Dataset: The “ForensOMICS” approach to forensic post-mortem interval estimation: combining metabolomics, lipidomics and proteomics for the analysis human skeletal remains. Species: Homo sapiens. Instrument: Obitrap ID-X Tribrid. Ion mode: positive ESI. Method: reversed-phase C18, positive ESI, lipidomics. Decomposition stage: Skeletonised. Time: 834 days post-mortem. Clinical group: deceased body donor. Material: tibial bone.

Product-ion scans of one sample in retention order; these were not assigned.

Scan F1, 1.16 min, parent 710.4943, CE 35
89.0602 100
112.9918 35
114.8895 38
133.0863 51
152.1876 35
191.8665 31
226.9174 37
482.4182 36
619.5920 44
674.0151 35
710.5005 39

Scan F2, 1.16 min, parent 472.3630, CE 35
80.0907 59
89.0596 100
106.0841 64
161.8582 67
315.1794 82

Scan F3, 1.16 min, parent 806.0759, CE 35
89.0594 100
94.9423 27
100.0508 34
133.0858 57
389.4026 58
441.6662 67
480.1006 57
597.0042 69
674.2609 65

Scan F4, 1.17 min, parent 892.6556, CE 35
99.9860 63
104.8459 43
133.0857 71
136.0375 53
203.1771 72
221.9218 77
222.7498 68
261.7982 80
416.0770 76
493.7528 83
729.1130 100
786.2108 83
790.2599 80
824.6575 99

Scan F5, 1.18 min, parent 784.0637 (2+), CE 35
139.4718 8
146.0741 9
164.9547 9
173.4551 49
173.4647 100
222.5344 10
545.7888 12
906.1125 13
1522.0526 25

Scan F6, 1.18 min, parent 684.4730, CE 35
89.0595 100
119.0849 28
133.0860 71
142.8970 32
177.1122 54
188.9913 29
258.8636 31
285.7597 32
296.2522 37
370.9990 32
398.6557 30

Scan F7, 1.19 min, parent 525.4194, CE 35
89.0595 100
133.0858 76
177.0312 32
504.1133 41

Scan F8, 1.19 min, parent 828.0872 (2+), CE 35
139.8644 14
142.2010 12
147.3329 12
147.3421 21
147.3511 30
147.3606 46
147.3709 20
147.3798 14
147.3888 16
150.7182 12
152.3594 11
173.4590 100
180.8722 12
197.1916 13
197.9988 12
233.1765 13
290.6078 15
476.8412 14
506.3570 16
506.4027 15
589.2035 18
855.7947 18
1327.0741 16
1355.1536 18

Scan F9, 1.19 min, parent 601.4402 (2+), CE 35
117.6063 7
119.5389 6
133.0855 30
164.9201 9
173.4553 51
173.4648 100
177.1124 13
186.9261 8
238.9732 9
254.7609 9
297.5077 9
303.2102 8
417.2575 13
419.6571 10
439.5406 10
603.4128 12
635.0474 11

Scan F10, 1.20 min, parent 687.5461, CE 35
89.0595 100
103.0390 48
110.1327 56
133.0858 97
170.1869 53
177.1120 83
208.0291 51
550.4633 62
687.5497 98

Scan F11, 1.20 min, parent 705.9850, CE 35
89.0601 100
132.0770 64
343.1682 61
399.0032 60

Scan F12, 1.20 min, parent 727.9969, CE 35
89.0602 100
128.1378 38
133.0863 41
263.1344 35
313.0602 38

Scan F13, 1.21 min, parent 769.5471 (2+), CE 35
133.0857 45
167.3894 10
173.4580 100
173.4677 23
177.1120 26
180.8028 8
199.1250 10
221.1383 19
288.9264 8
289.9763 8
303.3797 9
309.1913 11
333.4764 9
341.3419 12
344.7936 9
385.3674 8
534.7340 9
677.8475 11
769.5443 13
821.2563 9
984.6424 12
1045.7396 10
1232.7612 10
1238.5656 10
1350.1725 10
1475.6743 10

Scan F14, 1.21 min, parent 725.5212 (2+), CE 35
133.0857 41
142.5249 8
163.3213 7
173.4624 100
185.1848 8
191.8851 9
193.2074 10
220.6480 8
233.7584 9
253.1962 8
352.1889 10
363.9701 9
385.3672 10
389.0189 10
455.6709 12
498.0423 9
663.0940 10
731.1172 10
1104.4283 12

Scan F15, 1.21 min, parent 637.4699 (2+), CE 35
119.7758 8
125.0971 8
133.0857 15
136.5228 8
173.4619 100
182.7332 10
189.2581 10
199.0879 9
284.5939 10
441.5370 13
633.8652 13
635.4189 12
656.8140 14
672.9084 12
685.3820 13
771.4488 25
1250.2556 15

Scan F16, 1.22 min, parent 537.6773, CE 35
89.0596 100
103.9093 50
199.0078 51
234.1138 54
334.0626 54

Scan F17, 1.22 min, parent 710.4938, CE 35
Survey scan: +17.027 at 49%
87.0445 34
89.0602 100
102.1067 25
133.0865 66
164.9213 32
177.1131 36
241.7872 30
294.7366 30
321.6710 28
391.0590 29
396.0362 31
398.3113 36
472.0366 29
558.2280 39
579.2578 33
627.3035 33

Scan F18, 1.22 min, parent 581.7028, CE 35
74.9985 43
89.0595 100
133.0856 46
212.8939 44
286.0240 49

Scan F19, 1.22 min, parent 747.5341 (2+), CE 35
128.9354 14
133.0856 68
134.0053 12
137.8256 13
142.8982 13
167.2061 14
173.4574 100
173.4666 36
176.8449 15
177.1117 35
191.5043 16
198.9549 13
221.1385 28
374.0113 19
386.1635 18
537.2233 17
728.5888 32
869.0699 19
1201.2595 19
1236.8451 21

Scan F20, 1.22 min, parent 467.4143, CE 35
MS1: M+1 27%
89.0595 59
92.0194 37
422.3562 74
467.4146 100

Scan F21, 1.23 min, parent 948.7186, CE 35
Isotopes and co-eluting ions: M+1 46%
117.0118 40
123.8746 50
126.1516 41
133.0858 100
142.9509 44
150.1002 44
177.7974 47
183.2180 55
227.2883 52
229.1913 55
248.0271 58
256.9947 59
295.3462 51

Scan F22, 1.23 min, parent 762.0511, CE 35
89.0596 81
107.9829 27
122.9931 43
129.0127 33
133.0859 100
192.7814 41
199.0669 42
224.2223 38
363.2845 42
389.1965 44
414.9895 44
445.3359 51
451.1310 48
549.7645 52

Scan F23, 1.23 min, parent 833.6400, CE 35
89.0596 100
105.8992 60
133.0857 86
153.1499 72
174.0828 77
390.3286 85
441.7649 82
568.2086 87
645.4868 98
817.1149 90
833.6347 92

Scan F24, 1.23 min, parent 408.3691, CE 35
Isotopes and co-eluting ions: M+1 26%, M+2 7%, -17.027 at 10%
79.9259 37
89.0593 57
182.1508 37
195.1223 100
196.1265 45
223.8691 36

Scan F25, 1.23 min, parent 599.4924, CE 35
89.0596 70
133.0857 82
198.9900 39
257.8372 43
561.8861 42
599.4926 100

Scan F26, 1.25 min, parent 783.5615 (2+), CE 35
138.2166 11
140.7448 13
148.7292 11
159.7569 12
173.4561 100
173.4658 84
239.1494 13
285.5290 13
304.7755 12
430.8167 13
497.4414 15
530.0893 14
633.9537 15
966.6881 17
1189.7837 17
1213.2953 17
1450.3376 19
1556.3390 15

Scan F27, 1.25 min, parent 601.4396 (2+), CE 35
112.9435 8
118.1939 9
128.8986 12
133.0857 39
134.0888 15
145.1101 11
145.5394 11
147.3387 13
147.3483 23
147.3588 45
147.3677 26
147.3779 18
173.4592 100
176.4236 11
177.1122 21
181.3822 12
182.5050 12
193.3026 11
237.1824 12
237.7717 11
286.1052 12
370.0525 14
434.8402 13
532.9993 15
549.9064 18
624.1106 14
1003.0183 15

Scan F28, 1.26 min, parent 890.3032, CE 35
101.8693 34
111.8439 27
133.0860 100
171.0427 53
177.1123 43
212.1778 45
238.9862 46
367.0914 50
513.8187 46
567.7369 51
762.1259 48
774.2163 50
785.3422 50

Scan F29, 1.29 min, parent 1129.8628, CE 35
159.8239 17
161.1948 18
162.6330 15
173.4551 56
173.4648 100
177.1121 28
180.1639 19
231.2787 17
308.0725 22
388.9995 22
624.2878 22
647.2150 20
906.6372 21

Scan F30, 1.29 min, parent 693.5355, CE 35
164.5602 7
168.1062 12
173.4619 100
177.1120 25
178.1151 7
199.1257 12
221.1386 22
221.6407 7
243.1510 12
314.9770 8
484.0875 8
607.0666 8
630.6312 8
691.8364 14
691.9294 14
693.5371 13
